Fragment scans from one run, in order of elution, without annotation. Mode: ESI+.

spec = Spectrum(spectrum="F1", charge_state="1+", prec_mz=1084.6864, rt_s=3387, MZ=np.array([227.215, 309.340, 421.302, 433.941, 484.351, 509.879, 679.130, 698.546, 717.437, 767.599, 787.742, 792.857, 826.744, 829.224, 940.708, 969.166, 1011.542, 1025.601, 1029.812, 1043.095, 1051.112, 1067.666]), height=np.array([9, 35, 15, 12, 19, 19, 17, 15, 14, 48, 10, 11, 18, 16, 16, 11, 26, 22, 9, 11, 11, 100]))

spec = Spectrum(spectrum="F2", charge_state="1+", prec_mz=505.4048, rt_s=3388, MZ=np.array([103.098, 108.046, 363.164, 365.119, 480.497]), height=np.array([42, 100, 55, 50, 68]))

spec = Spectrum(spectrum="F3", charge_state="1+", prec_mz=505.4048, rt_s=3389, MZ=np.array([240.290, 282.275, 283.314, 319.339, 324.190, 391.435, 407.368, 408.246, 415.491, 417.396, 433.465, 447.544, 449.342, 451.483, 461.242, 463.457, 469.906, 473.522, 475.529, 477.748, 487.534, 488.457]), height=np.array([5, 4, 5, 4, 5, 5, 9, 5, 4, 5, 27, 8, 10, 8, 5, 6, 9, 5, 4, 4, 96, 100]))

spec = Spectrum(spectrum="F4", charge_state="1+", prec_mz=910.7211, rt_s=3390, MZ=np.array([283.112, 296.906, 311.317, 313.336, 474.189, 478.315, 520.407, 563.622, 604.194, 627.397, 650.461, 692.468, 693.781, 781.771, 787.327, 847.223, 850.327, 854.700, 875.799, 878.711, 892.538, 893.600]), height=np.array([23, 25, 24, 36, 36, 35, 29, 22, 37, 46, 100, 58, 26, 37, 45, 22, 32, 46, 27, 27, 65, 47]))

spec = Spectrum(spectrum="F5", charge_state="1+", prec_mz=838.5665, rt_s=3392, MZ=np.array([184.117, 185.077, 402.151, 551.694, 565.504, 583.678, 602.471, 620.312, 621.484, 643.487, 644.359, 652.961, 653.611, 697.710, 716.150, 779.409, 782.610, 783.554, 803.786, 806.569, 820.809, 821.685]), height=np.array([25, 3, 7, 3, 4, 4, 10, 9, 5, 4, 15, 5, 100, 5, 4, 5, 11, 4, 3, 5, 10, 7]))

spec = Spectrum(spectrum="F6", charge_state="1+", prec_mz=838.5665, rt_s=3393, MZ=np.array([184.037, 384.123, 402.229, 525.998, 551.476, 565.687, 602.493, 620.465, 621.457, 643.336, 644.357, 652.772, 653.614, 761.664, 778.580, 780.417, 782.624, 783.485, 791.738, 803.822, 820.666, 821.744]), height=np.array([24, 2, 8, 6, 5, 8, 12, 8, 6, 2, 19, 2, 100, 5, 4, 4, 13, 3, 3, 5, 9, 12]))

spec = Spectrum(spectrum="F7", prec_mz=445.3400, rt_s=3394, MZ=np.array([81.054, 139.077, 141.090, 148.995, 166.921, 215.106, 275.225, 285.875, 287.116, 289.106, 305.205, 307.178, 340.996, 347.350, 361.338, 388.168, 389.326, 395.345, 403.378, 426.509, 427.388, 429.044]), height=np.array([9, 100, 60, 11, 5, 2, 2, 3, 50, 86, 18, 94, 7, 3, 2, 3, 9, 3, 3, 3, 33, 81]))

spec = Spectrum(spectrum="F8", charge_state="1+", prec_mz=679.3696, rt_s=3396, MZ=np.array([172.127, 184.055, 325.267, 367.391, 409.383, 415.131, 423.498, 455.351, 477.525, 483.590, 507.159, 553.231, 557.907, 605.628, 611.489, 620.617, 621.453, 623.348, 634.672, 635.400, 661.513, 662.562]), height=np.array([9, 43, 11, 8, 17, 13, 9, 14, 10, 9, 8, 23, 11, 15, 8, 17, 100, 18, 16, 9, 33, 28]))

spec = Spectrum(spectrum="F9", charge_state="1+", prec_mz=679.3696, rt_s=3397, MZ=np.array([184.151, 185.059, 309.302, 339.979, 341.185, 391.388, 395.457, 437.352, 506.368, 540.746, 566.226, 607.924, 609.222, 619.765, 621.395, 622.145, 623.410, 625.639, 643.976, 647.624, 661.535, 662.615]), height=np.array([47, 6, 13, 17, 8, 9, 7, 15, 6, 9, 14, 24, 7, 9, 100, 18, 8, 7, 10, 5, 43, 39]))

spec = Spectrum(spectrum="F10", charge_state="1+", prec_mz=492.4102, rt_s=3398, MZ=np.array([282.315, 307.256, 308.132, 403.368, 419.495, 421.373, 437.087, 439.456, 446.728, 447.508, 448.362, 449.125, 457.469, 475.440, 476.372]), height=np.array([1, 1, 1, 13, 1, 29, 3, 4, 2, 14, 100, 4, 2, 14, 2]))

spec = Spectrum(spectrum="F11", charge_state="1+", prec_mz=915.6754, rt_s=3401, MZ=np.array([370.202, 469.339, 475.423, 509.441, 511.317, 531.516, 563.742, 612.363, 621.523, 645.848, 653.354, 659.478, 661.401, 673.806, 704.314, 769.732, 781.219, 786.460, 830.620, 855.848, 897.711, 898.583]), height=np.array([4, 100, 5, 11, 17, 4, 4, 4, 4, 5, 7, 4, 5, 5, 4, 4, 6, 5, 14, 7, 14, 9]))

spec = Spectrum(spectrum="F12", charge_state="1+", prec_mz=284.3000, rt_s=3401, MZ=np.array([88.101, 109.130, 112.120, 116.112, 122.133, 128.171, 158.160, 164.126, 166.190, 170.125, 172.209, 193.211, 196.216, 200.236, 213.225, 223.059, 248.264, 249.251, 256.248, 267.296, 268.285, 284.304]), height=np.array([6, 4, 3, 3, 2, 2, 9, 3, 3, 3, 4, 2, 2, 3, 4, 2, 9, 48, 8, 100, 3, 89]))

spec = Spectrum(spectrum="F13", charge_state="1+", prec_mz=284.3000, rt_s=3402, MZ=np.array([109.146, 111.130, 112.147, 126.060, 128.149, 151.153, 152.191, 155.114, 165.168, 171.213, 172.182, 177.210, 197.808, 214.228, 223.066, 228.100, 242.296, 248.287, 249.277, 256.309, 266.281, 267.287]), height=np.array([3, 2, 2, 3, 2, 2, 3, 2, 2, 3, 5, 2, 3, 4, 3, 3, 3, 9, 51, 10, 27, 100]))

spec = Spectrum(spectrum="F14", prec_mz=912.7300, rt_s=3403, MZ=np.array([283.058, 462.218, 479.762, 504.412, 565.175, 574.142, 590.555, 603.294, 624.389, 633.739, 650.443, 652.695, 706.744, 708.042, 729.723, 790.035, 849.873, 881.036, 894.813, 895.597, 897.711, 901.117]), height=np.array([78, 37, 33, 40, 47, 32, 26, 30, 41, 25, 29, 96, 36, 32, 24, 44, 48, 24, 40, 34, 100, 50]))

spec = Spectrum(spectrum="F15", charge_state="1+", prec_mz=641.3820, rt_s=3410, MZ=np.array([195.007, 267.302, 283.334, 340.012, 341.390, 359.296, 395.252, 435.260, 469.337, 529.681, 551.207, 564.524, 568.518, 583.582, 585.413, 605.597, 606.738, 613.621, 622.726, 623.689, 624.482, 631.286]), height=np.array([76, 38, 11, 19, 5, 14, 6, 6, 5, 6, 5, 6, 7, 6, 14, 14, 7, 5, 21, 100, 90, 8]))

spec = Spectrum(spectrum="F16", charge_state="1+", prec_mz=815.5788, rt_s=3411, MZ=np.array([100.066, 116.969, 125.000, 180.989, 184.075, 185.078, 186.079, 195.038, 219.176, 233.192, 245.107, 369.117, 369.222, 379.204, 545.242, 548.076, 563.253, 605.690, 621.352, 631.046, 790.322, 809.617]), height=np.array([1, 12, 2, 1, 100, 14, 2, 43, 45, 10, 1, 2, 2, 3, 13, 1, 11, 1, 8, 2, 2, 2]))

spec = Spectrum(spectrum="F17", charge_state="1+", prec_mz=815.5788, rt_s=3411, MZ=np.array([184.085, 195.025, 203.086, 219.169, 233.177, 362.121, 379.313, 524.337, 545.325, 563.421, 574.476, 596.391, 597.485, 609.377, 621.427, 630.046, 630.670, 686.542, 742.527, 796.987, 798.016, 798.736]), height=np.array([12, 15, 6, 100, 32, 8, 3, 7, 8, 5, 3, 3, 5, 10, 13, 4, 6, 3, 15, 3, 18, 20]))

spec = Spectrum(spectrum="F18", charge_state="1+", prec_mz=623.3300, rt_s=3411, MZ=np.array([117.011, 161.098, 225.069, 226.073, 227.074, 229.101, 230.104, 239.085, 240.089, 241.091, 281.132, 282.136, 296.152, 337.194, 338.198, 339.201, 415.183, 416.186, 417.192, 433.156, 434.160, 435.165]), height=np.array([13, 7, 60, 40, 9, 49, 25, 57, 33, 6, 9, 12, 6, 20, 23, 13, 55, 100, 45, 13, 23, 11]))

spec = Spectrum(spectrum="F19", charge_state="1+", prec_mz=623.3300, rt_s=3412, MZ=np.array([161.042, 225.044, 226.089, 229.080, 239.058, 240.050, 281.109, 282.114, 337.201, 338.206, 352.214, 353.223, 361.100, 415.221, 416.217, 417.163, 433.189, 434.145, 510.325, 511.231, 566.319, 567.288]), height=np.array([4, 12, 7, 6, 9, 8, 3, 3, 9, 9, 3, 3, 12, 33, 63, 100, 3, 6, 4, 7, 18, 25]))

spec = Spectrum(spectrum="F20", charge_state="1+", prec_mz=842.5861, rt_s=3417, MZ=np.array([184.069, 298.349, 311.283, 492.898, 505.230, 622.607, 657.658, 662.503, 701.533, 702.544, 741.507, 750.495, 766.507, 783.679, 784.635, 786.475, 787.371, 807.622, 813.368, 823.759, 824.579, 825.548]), height=np.array([69, 20, 20, 18, 16, 13, 37, 18, 21, 41, 14, 13, 18, 13, 27, 46, 88, 17, 15, 27, 100, 57]))

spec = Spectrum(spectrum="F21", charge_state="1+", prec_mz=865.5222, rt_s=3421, MZ=np.array([181.028, 184.075, 283.112, 313.123, 369.186, 391.228, 487.132, 523.323, 543.196, 579.387, 599.259, 655.322, 809.460, 865.519]), height=np.array([4, 3, 2, 11, 14, 13, 3, 8, 46, 100, 76, 38, 2, 1]))

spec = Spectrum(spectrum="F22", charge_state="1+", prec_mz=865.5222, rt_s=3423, MZ=np.array([523.491, 543.313, 579.442, 580.084, 599.303, 655.374, 809.473]), height=np.array([1, 1, 100, 4, 13, 23, 30]))

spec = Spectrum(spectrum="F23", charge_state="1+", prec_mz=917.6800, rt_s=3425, MZ=np.array([310.292, 311.346, 312.364, 404.291, 469.336, 470.365, 471.299, 587.539, 631.361, 632.596, 655.187, 706.431, 735.604, 787.705, 832.684, 841.814, 843.606, 861.871, 875.497, 885.865, 899.709, 900.513]), height=np.array([16, 25, 24, 14, 34, 100, 50, 17, 20, 12, 11, 11, 11, 11, 11, 14, 11, 12, 17, 16, 46, 50]))

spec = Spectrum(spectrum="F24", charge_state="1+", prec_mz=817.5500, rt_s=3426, MZ=np.array([94.960, 116.970, 151.821, 163.112, 172.000, 173.840, 179.110, 184.075, 185.078, 195.038, 219.176, 233.202, 280.807, 298.117, 310.312, 359.431, 420.787, 434.039, 512.606, 668.910, 680.560]), height=np.array([6, 10, 5, 10, 5, 6, 10, 100, 16, 14, 72, 5, 5, 6, 11, 5, 5, 5, 6, 6, 6]))

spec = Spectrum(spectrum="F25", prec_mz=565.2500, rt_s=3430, MZ=np.array([159.082, 215.145, 219.177, 223.054, 225.069, 239.086, 271.208, 279.117, 281.298, 282.282, 299.309, 309.329, 310.313, 313.322, 327.340, 335.180, 359.120, 377.096, 453.126, 509.189, 547.569]), height=np.array([3, 6, 2, 4, 2, 1, 9, 8, 41, 96, 100, 43, 92, 1, 92, 4, 4, 3, 6, 16, 3]))

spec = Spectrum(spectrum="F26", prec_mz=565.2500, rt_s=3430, MZ=np.array([215.152, 241.118, 271.151, 279.054, 281.249, 282.259, 299.258, 309.317, 310.271, 327.297, 335.154, 347.152, 359.122, 371.057, 425.201, 453.190, 492.513, 493.418, 509.185, 546.579, 547.540, 548.429]), height=np.array([4, 3, 9, 5, 78, 16, 23, 85, 17, 27, 14, 2, 2, 2, 2, 7, 2, 3, 100, 2, 26, 2]))

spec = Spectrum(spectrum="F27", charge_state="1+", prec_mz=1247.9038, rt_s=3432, MZ=np.array([167.886, 271.205, 293.349, 295.042, 423.904, 423.919, 567.730, 719.394, 767.165, 799.652, 805.459, 890.169, 969.582, 973.134, 975.047, 982.846, 1082.508]), height=np.array([26, 26, 22, 28, 21, 21, 26, 26, 26, 29, 100, 27, 67, 28, 24, 30, 27]))

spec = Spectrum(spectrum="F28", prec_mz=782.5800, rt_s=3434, MZ=np.array([184.009, 184.798, 219.138, 244.110, 260.126, 303.163, 346.165, 478.485, 496.320, 526.358, 544.382, 563.430, 564.355, 565.352, 599.598, 627.563, 641.550, 723.484, 726.572, 764.548, 765.670]), height=np.array([100, 2, 3, 2, 36, 7, 36, 1, 3, 2, 1, 3, 88, 2, 4, 1, 13, 14, 1, 3, 2]))

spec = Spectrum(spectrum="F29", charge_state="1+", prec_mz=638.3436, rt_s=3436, MZ=np.array([112.089, 122.962, 140.135, 142.161, 229.180, 261.766, 285.910, 301.076, 337.028, 338.035, 340.768, 354.191, 390.153, 393.090, 394.090, 487.423, 525.183, 526.187, 551.392, 581.247, 582.250, 620.465]), height=np.array([3, 3, 3, 3, 3, 3, 3, 3, 6, 4, 3, 4, 3, 7, 7, 3, 10, 27, 3, 13, 100, 4]))

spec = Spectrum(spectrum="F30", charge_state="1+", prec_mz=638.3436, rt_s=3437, MZ=np.array([353.364, 431.229, 526.243, 565.475, 579.747, 581.252, 582.293, 583.301, 593.163, 602.857, 603.502, 619.700, 620.755, 621.395, 629.688]), height=np.array([1, 2, 3, 1, 1, 16, 100, 4, 2, 1, 2, 2, 10, 47, 1]))

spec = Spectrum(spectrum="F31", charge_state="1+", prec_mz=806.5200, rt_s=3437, MZ=np.array([152.008, 184.075, 219.176, 241.159, 370.178, 588.347, 806.516]), height=np.array([6, 12, 5, 4, 22, 16, 100]))

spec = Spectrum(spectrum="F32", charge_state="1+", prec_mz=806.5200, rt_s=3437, MZ=np.array([184.000, 219.110, 220.120, 241.109, 370.155, 371.018, 588.336, 589.294, 789.600]), height=np.array([3, 2, 1, 8, 49, 2, 100, 4, 1]))

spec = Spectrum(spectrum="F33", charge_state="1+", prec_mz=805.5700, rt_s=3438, MZ=np.array([116.969, 130.932, 152.008, 184.075, 185.079, 195.037, 208.788, 219.176, 220.180, 221.182, 227.011, 237.081, 241.159, 370.177, 588.346]), height=np.array([4, 2, 60, 17, 3, 11, 2, 58, 14, 4, 2, 3, 32, 100, 36]))

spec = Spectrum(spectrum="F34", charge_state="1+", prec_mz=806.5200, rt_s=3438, MZ=np.array([184.029, 219.211, 220.155, 221.217, 241.141, 370.200, 371.136, 588.404, 589.401, 789.649]), height=np.array([4, 2, 2, 1, 7, 48, 2, 100, 5, 1]))

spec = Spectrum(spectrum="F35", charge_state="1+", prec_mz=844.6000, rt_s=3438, MZ=np.array([163.113, 184.075, 191.145, 219.176, 223.134, 279.197, 311.296, 352.151, 380.183, 408.216, 458.195, 514.259, 564.238, 570.323, 620.303, 626.399, 629.607, 652.926, 663.018, 676.364, 732.428, 788.487]), height=np.array([11, 50, 5, 100, 19, 11, 10, 12, 10, 27, 14, 23, 5, 24, 18, 4, 4, 4, 3, 29, 35, 14]))

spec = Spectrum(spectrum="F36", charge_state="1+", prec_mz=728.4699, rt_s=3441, MZ=np.array([184.047, 339.281, 364.196, 365.375, 366.353, 367.326, 381.093, 390.278, 392.188, 455.524, 503.549, 567.551, 587.552, 623.660, 651.839, 669.495, 672.446, 683.673, 693.633, 710.524, 711.599, 719.424]), height=np.array([23, 31, 20, 14, 3, 5, 3, 100, 6, 6, 3, 3, 22, 3, 5, 10, 7, 4, 13, 48, 33, 3]))

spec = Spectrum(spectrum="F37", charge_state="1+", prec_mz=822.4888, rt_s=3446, MZ=np.array([125.001, 184.075, 185.078, 219.176, 227.199, 311.298, 368.163, 386.146, 563.603, 586.325, 604.321, 681.585, 757.294, 822.490]), height=np.array([1, 27, 1, 1, 1, 1, 1, 2, 1, 1, 4, 1, 1, 100]))

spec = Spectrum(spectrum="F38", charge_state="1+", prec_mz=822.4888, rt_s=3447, MZ=np.array([184.066, 199.251, 255.295, 256.316, 386.180, 459.394, 535.569, 549.587, 551.660, 586.354, 603.450, 604.412, 637.842, 681.045, 681.768, 758.623, 766.511, 786.840, 790.846, 804.321, 804.964, 805.772]), height=np.array([21, 4, 6, 6, 19, 5, 4, 12, 5, 12, 6, 100, 4, 5, 40, 5, 13, 6, 5, 26, 5, 10]))

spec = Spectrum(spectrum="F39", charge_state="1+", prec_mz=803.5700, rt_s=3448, MZ=np.array([94.113, 98.104, 121.958, 149.881, 182.230, 219.176, 220.180, 221.183, 228.215, 239.768, 244.762, 252.842, 284.826, 292.313, 295.910, 307.059, 416.393, 533.054, 672.379, 695.151, 801.547, 803.573]), height=np.array([3, 3, 4, 3, 3, 100, 74, 18, 3, 4, 3, 3, 3, 3, 3, 3, 3, 3, 7, 3, 7, 3]))

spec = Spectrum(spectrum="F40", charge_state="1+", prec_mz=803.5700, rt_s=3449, MZ=np.array([203.145, 204.084, 219.140, 220.116, 221.066, 504.179, 505.299, 506.265, 560.391, 561.318, 562.248, 617.337, 618.149, 673.497, 674.398, 729.434, 730.501, 784.518, 785.656, 786.520]), height=np.array([5, 6, 100, 83, 21, 1, 2, 1, 1, 5, 3, 2, 3, 2, 3, 6, 14, 5, 14, 49]))

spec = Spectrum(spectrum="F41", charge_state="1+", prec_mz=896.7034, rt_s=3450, MZ=np.array([460.299, 507.475, 510.321, 523.226, 544.474, 595.480, 626.732, 650.313, 652.334, 678.435, 679.690, 696.583, 714.682, 739.593, 822.593, 824.666, 838.634, 839.515, 840.659, 861.832, 878.635, 879.680]), height=np.array([10, 17, 13, 13, 24, 9, 9, 11, 10, 100, 17, 13, 9, 9, 44, 11, 12, 7, 44, 16, 23, 8]))

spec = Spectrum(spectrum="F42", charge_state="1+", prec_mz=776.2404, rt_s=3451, MZ=np.array([184.032, 266.941, 280.976, 297.029, 341.080, 355.038, 371.040, 385.305, 386.271, 387.371, 390.257, 391.364, 392.287, 429.026, 445.092, 503.082, 519.190, 635.428, 739.415, 741.037, 741.845, 758.569]), height=np.array([8, 5, 27, 9, 7, 24, 36, 4, 4, 11, 35, 6, 9, 37, 26, 65, 12, 4, 6, 100, 4, 11]))

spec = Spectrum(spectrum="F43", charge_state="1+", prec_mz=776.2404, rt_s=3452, MZ=np.array([184.145, 267.031, 281.056, 297.120, 341.064, 355.151, 371.099, 385.434, 387.328, 389.201, 390.307, 391.294, 392.407, 429.056, 445.152, 503.124, 519.165, 635.580, 739.376, 740.450, 741.225, 758.629]), height=np.array([12, 5, 23, 11, 7, 23, 38, 6, 13, 6, 41, 6, 14, 38, 27, 69, 19, 7, 5, 23, 100, 11]))

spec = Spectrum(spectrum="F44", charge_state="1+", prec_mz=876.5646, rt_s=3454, MZ=np.array([311.262, 436.421, 574.325, 577.679, 599.790, 605.617, 613.610, 683.449, 705.518, 715.820, 771.647, 788.608, 794.780, 817.648, 820.523, 822.961, 830.387, 844.719, 846.388, 857.570, 858.674, 859.622]), height=np.array([23, 18, 20, 60, 38, 17, 26, 25, 17, 20, 42, 24, 20, 46, 100, 21, 17, 17, 18, 24, 91, 60]))

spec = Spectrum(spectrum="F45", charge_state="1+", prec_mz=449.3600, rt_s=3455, MZ=np.array([85.118, 99.082, 139.126, 141.064, 142.126, 143.081, 149.084, 151.081, 163.188, 225.218, 289.186, 290.177, 291.135, 297.345, 307.189, 308.166, 309.158, 323.339, 377.459, 413.479, 431.523, 433.127]), height=np.array([41, 28, 2, 100, 74, 17, 6, 5, 3, 2, 37, 100, 97, 4, 8, 40, 40, 3, 12, 3, 28, 3]))

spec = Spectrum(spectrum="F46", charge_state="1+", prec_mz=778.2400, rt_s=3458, MZ=np.array([184.069, 281.077, 357.099, 371.113, 373.197, 389.364, 390.355, 391.299, 392.280, 429.124, 430.108, 431.126, 445.245, 447.185, 503.167, 504.173, 505.117, 521.160, 637.567, 742.055, 743.136, 760.662]), height=np.array([9, 14, 10, 15, 13, 9, 25, 8, 15, 8, 9, 13, 11, 15, 17, 18, 37, 14, 21, 14, 100, 9]))

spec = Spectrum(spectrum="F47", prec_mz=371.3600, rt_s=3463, MZ=np.array([116.969, 118.985, 159.016, 161.032, 192.899, 195.038, 252.957, 268.952, 295.005, 310.999, 329.010, 353.047]), height=np.array([14, 2, 3, 2, 2, 100, 2, 8, 2, 9, 12, 4]))

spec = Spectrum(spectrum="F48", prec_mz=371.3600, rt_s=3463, MZ=np.array([111.093, 128.985, 147.102, 160.844, 194.997, 203.120, 227.202, 237.095, 241.130, 259.137, 269.008, 286.948, 294.997, 299.318, 311.006, 313.041, 315.074, 329.012, 329.905, 353.230, 354.190, 355.071]), height=np.array([3, 13, 12, 3, 25, 3, 2, 2, 11, 49, 5, 3, 13, 11, 11, 2, 3, 100, 6, 45, 4, 32]))

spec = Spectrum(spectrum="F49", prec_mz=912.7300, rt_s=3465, MZ=np.array([364.336, 370.194, 480.485, 507.694, 542.109, 636.657, 638.645, 652.541, 772.421, 800.401, 821.965, 828.515, 851.632, 856.900, 894.616]), height=np.array([25, 47, 17, 43, 22, 14, 54, 65, 70, 52, 100, 36, 46, 96, 67]))

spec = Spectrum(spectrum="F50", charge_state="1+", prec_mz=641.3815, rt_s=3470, MZ=np.array([194.948, 227.238, 267.232, 283.257, 311.351, 339.886, 368.404, 433.157, 435.190, 438.440, 451.454, 480.495, 522.472, 536.477, 551.110, 577.332, 584.408, 585.390, 595.160, 606.605, 623.526, 624.455]), height=np.array([100, 7, 15, 6, 7, 6, 5, 4, 13, 5, 5, 6, 5, 5, 4, 10, 5, 14, 5, 5, 50, 62]))

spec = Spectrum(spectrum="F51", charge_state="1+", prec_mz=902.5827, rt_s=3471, MZ=np.array([218.998, 311.112, 406.681, 417.689, 455.382, 458.403, 459.691, 486.503, 497.400, 581.342, 603.715, 620.753, 629.739, 716.659, 728.691, 730.744, 761.400, 842.477, 846.572, 884.542, 885.767, 902.591]), height=np.array([4, 7, 4, 4, 9, 5, 4, 4, 5, 8, 17, 4, 4, 5, 7, 5, 5, 28, 7, 8, 15, 100]))

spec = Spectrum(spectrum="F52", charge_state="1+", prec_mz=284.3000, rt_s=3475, MZ=np.array([125.120, 138.157, 142.110, 150.192, 151.142, 152.146, 156.143, 158.190, 185.234, 186.171, 192.232, 200.224, 212.226, 213.217, 228.211, 230.176, 247.225, 248.230, 249.201, 256.224, 266.201, 267.293]), height=np.array([4, 3, 5, 3, 3, 3, 3, 16, 4, 3, 3, 5, 4, 4, 3, 5, 6, 39, 53, 9, 59, 100]))

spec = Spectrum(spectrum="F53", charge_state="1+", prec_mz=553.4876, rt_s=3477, MZ=np.array([409.404, 463.486, 481.469, 482.216, 535.529]), height=np.array([10, 12, 100, 3, 39]))

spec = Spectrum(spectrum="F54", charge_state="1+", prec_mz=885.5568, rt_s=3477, MZ=np.array([184.075, 203.164, 219.179, 245.921, 269.230, 287.239, 305.257, 313.254, 315.104, 339.292, 343.267, 369.282, 452.523, 467.488, 493.535, 549.679, 551.458, 625.524, 757.499, 768.484, 804.636, 834.496]), height=np.array([64, 6, 8, 7, 18, 10, 7, 19, 7, 29, 13, 33, 7, 6, 8, 7, 7, 100, 7, 6, 7, 7]))

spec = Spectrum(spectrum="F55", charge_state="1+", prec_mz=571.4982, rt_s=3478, MZ=np.array([95.086, 146.996, 153.976, 227.981, 261.224, 272.957, 273.224, 280.801, 290.968, 300.255, 403.108, 414.901, 458.181, 459.170, 515.235]), height=np.array([2, 2, 2, 2, 3, 4, 2, 2, 3, 2, 20, 2, 5, 100, 12]))

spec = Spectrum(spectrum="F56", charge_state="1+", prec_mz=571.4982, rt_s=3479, MZ=np.array([290.311, 292.317, 431.214, 458.228, 459.185, 481.431, 499.507, 514.530, 515.271, 516.351, 536.685, 553.531, 554.551, 555.426]), height=np.array([8, 2, 3, 1, 11, 1, 3, 10, 100, 3, 1, 10, 5, 1]))

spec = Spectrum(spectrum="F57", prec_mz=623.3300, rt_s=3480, MZ=np.array([267.284, 271.214, 272.227, 322.039, 335.183, 336.312, 337.195, 353.306, 361.087, 387.196, 415.226, 416.401, 417.198, 433.164, 434.162, 435.179, 510.259, 511.228, 566.301, 567.285, 605.760, 606.449]), height=np.array([1, 1, 1, 1, 1, 2, 1, 2, 17, 2, 2, 5, 100, 4, 6, 2, 4, 6, 7, 15, 2, 1]))

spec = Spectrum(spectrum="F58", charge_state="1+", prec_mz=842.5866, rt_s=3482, MZ=np.array([184.149, 311.378, 369.242, 439.190, 500.599, 524.394, 579.340, 622.559, 636.539, 657.613, 662.491, 701.803, 731.381, 783.601, 786.378, 787.446, 806.407, 807.625, 813.414, 823.885, 824.570, 825.447]), height=np.array([14, 3, 3, 4, 4, 5, 3, 12, 4, 4, 17, 4, 6, 3, 7, 100, 12, 13, 3, 6, 31, 8]))

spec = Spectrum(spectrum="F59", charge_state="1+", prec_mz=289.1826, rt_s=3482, MZ=np.array([123.151, 141.077, 143.052, 164.160, 176.226, 183.095, 192.185, 222.122, 225.206, 243.241, 245.103, 254.106, 271.249, 272.271, 273.188]), height=np.array([9, 3, 7, 9, 7, 9, 5, 10, 7, 13, 6, 10, 100, 11, 18]))

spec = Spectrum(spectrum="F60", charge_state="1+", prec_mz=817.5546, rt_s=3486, MZ=np.array([179.057, 203.093, 219.132, 235.086, 464.215, 520.259, 526.279, 575.381, 576.269, 632.256, 688.303, 742.732, 744.316, 761.601, 772.759]), height=np.array([4, 6, 100, 2, 2, 3, 3, 2, 9, 12, 28, 3, 61, 1, 1]))

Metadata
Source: Mus musculus
MS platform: LTQ Orbitrap Velos
Preparation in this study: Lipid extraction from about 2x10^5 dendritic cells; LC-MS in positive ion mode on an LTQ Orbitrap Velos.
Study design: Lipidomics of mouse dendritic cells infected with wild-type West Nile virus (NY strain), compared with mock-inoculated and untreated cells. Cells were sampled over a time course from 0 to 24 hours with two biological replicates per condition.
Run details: method: lipidomics, positive mode, LTQ Orbitrap Velos; time: 12 h; material: dendritic cells; treatment: mock inoculum
Data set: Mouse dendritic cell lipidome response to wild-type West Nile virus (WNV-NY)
